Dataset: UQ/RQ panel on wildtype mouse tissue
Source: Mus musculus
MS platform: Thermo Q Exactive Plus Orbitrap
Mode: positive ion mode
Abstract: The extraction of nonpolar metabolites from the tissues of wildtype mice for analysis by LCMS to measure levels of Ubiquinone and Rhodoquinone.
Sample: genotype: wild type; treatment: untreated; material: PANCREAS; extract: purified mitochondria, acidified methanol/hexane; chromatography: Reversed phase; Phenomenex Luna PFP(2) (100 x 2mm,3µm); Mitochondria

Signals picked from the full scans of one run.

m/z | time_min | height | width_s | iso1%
804.548 | 2.20 | 1.7e5 | 5 | -
748.631 | 2.20 | 1.1e5 | 7 | -
830.564 | 2.20 | 1.0e5 | 5 | -
800.552 | 2.20 | 1.0e5 | 4 | -
798.532 | 2.20 | 9.9e4 | 5 | -
839.630 | 2.20 | 9.5e4 | 3 | -
832.582 | 2.20 | 4.7e5 | 5 | 55
644.486 | 2.21 | 1.0e5 | 4 | -
746.561 | 2.21 | 4.7e5 | 94 | 24
668.502 | 2.21 | 1.8e5 | 4 | -
744.554 | 2.21 | 3.5e6 | 92 | -
758.569 | 2.21 | 1.0e6 | 10 | 47
900.740 | 2.21 | 4.4e5 | 10 | -
757.554 | 2.21 | 2.2e5 | 4 | -
807.575 | 2.21 | 1.3e5 | 6 | -
827.574 | 2.21 | 9.0e4 | 4 | -
814.653 | 2.21 | 2.1e5 | 9 | -
839.556 | 2.23 | 1.0e5 | 6 | -
812.545 | 2.27 | 2.1e5 | 2 | -
791.549 | 2.30 | 3.6e5 | 20 | -
838.542 | 2.36 | 4.3e5 | 22 | -
813.537 | 2.36 | 1.2e5 | 23 | -
812.526 | 2.42 | 2.4e5 | 16 | -
839.543 | 2.45 | 1.2e5 | 21 | -
790.562 | 2.50 | 6.6e5 | 8 | -
812.544 | 2.56 | 2.1e5 | 3 | -
791.563 | 2.59 | 3.1e5 | 7 | -
838.555 | 2.62 | 3.5e5 | 4 | -
812.595 | 2.64 | 3.0e5 | 7 | -
808.583 | 2.64 | 2.5e5 | 9 | 46
834.611 | 2.64 | 1.1e5 | 10 | 48
922.721 | 2.64 | 8.5e4 | 8 | -
810.599 | 2.64 | 2.2e6 | 9 | -
619.499 | 2.64 | 5.3e5 | 5 | 41
783.572 | 2.64 | 3.2e5 | 9 | -
756.553 | 2.64 | 2.4e5 | 8 | 44
802.516 | 2.64 | 1.2e5 | 8 | 50
826.573 | 2.64 | 9.1e4 | 6 | -
811.602 | 2.65 | 1.1e6 | 9 | -
832.584 | 2.65 | 2.0e5 | 9 | 54
926.756 | 2.65 | 1.4e5 | 10 | 62
874.729 | 2.65 | 8.7e4 | 9 | -
747.593 | 2.65 | 9.7e4 | 3 | -
761.588 | 2.65 | 9.7e5 | 11 | -
790.614 | 2.65 | 6.9e5 | 7 | -
785.587 | 2.65 | 4.7e5 | 9 | -
901.744 | 2.65 | 2.7e5 | 10 | -
748.629 | 2.65 | 1.1e5 | 10 | 41
813.549 | 2.65 | 9.4e4 | 3 | -
816.658 | 2.67 | 2.4e5 | 10 | -
814.650 | 2.67 | 2.2e5 | 9 | 43
747.582 | 2.68 | 9.0e4 | 2 | -
838.539 | 2.73 | 4.0e5 | 9 | 30
791.548 | 2.73 | 3.2e5 | 6 | -
813.531 | 2.73 | 1.2e5 | 9 | -
812.523 | 2.74 | 2.2e5 | 3 | -
790.563 | 2.75 | 6.3e5 | 9 | -
812.545 | 2.77 | 2.0e5 | 3 | -
747.593 | 2.85 | 8.5e4 | 2 | -
798.529 | 2.87 | 8.6e4 | 5 | 53
834.605 | 2.88 | 1.6e5 | 8 | -
809.586 | 2.88 | 2.4e5 | 6 | -
800.550 | 2.88 | 1.1e5 | 5 | 43
748.628 | 2.88 | 1.0e5 | 12 | -
810.598 | 2.88 | 4.5e6 | 6 | -
784.582 | 2.88 | 2.2e6 | 6 | -
782.567 | 2.88 | 1.4e6 | 6 | 45
756.552 | 2.88 | 5.6e5 | 5 | 45
671.530 | 2.88 | 5.4e5 | 6 | 46
832.582 | 2.88 | 4.9e5 | 5 | -
806.568 | 2.88 | 3.8e5 | 8 | 49
802.528 | 2.88 | 3.7e5 | 5 | 48
922.722 | 2.88 | 2.4e5 | 5 | 63
804.547 | 2.88 | 1.8e5 | 5 | -
839.630 | 2.88 | 1.1e5 | 5 | -
830.563 | 2.88 | 9.4e4 | 6 | -
747.593 | 2.88 | 8.6e4 | 4 | -
780.553 | 2.88 | 1.2e6 | 8 | 48
828.551 | 2.89 | 1.3e5 | 6 | 50
630.511 | 2.89 | 9.3e4 | 3 | -
811.601 | 2.89 | 2.2e6 | 6 | -
785.586 | 2.89 | 9.8e5 | 6 | -
812.616 | 2.89 | 6.4e5 | 5 | -
808.582 | 2.89 | 4.8e5 | 7 | -
833.584 | 2.89 | 2.5e5 | 5 | -
826.571 | 2.89 | 2.0e5 | 5 | 48
817.661 | 2.89 | 1.2e5 | 12 | -
774.545 | 2.89 | 1.1e5 | 8 | -
790.614 | 2.89 | 6.6e5 | 8 | -
815.662 | 2.89 | 9.1e4 | 4 | -
839.558 | 2.93 | 9.1e4 | 3 | -
812.545 | 2.97 | 2.0e5 | 2 | -
790.543 | 3.78 | 6.9e5 | 47 | -
605.548 | 3.83 | 1.9e5 | 207 | -
790.565 | 3.84 | 7.5e5 | 3 | -
812.529 | 3.84 | 2.7e5 | 53 | -
876.559 | 3.84 | 9.2e4 | 79 | -
840.569 | 3.86 | 4.2e5 | 208 | 52
791.552 | 3.86 | 3.8e5 | 56 | -
838.544 | 3.87 | 5.3e5 | 58 | 28
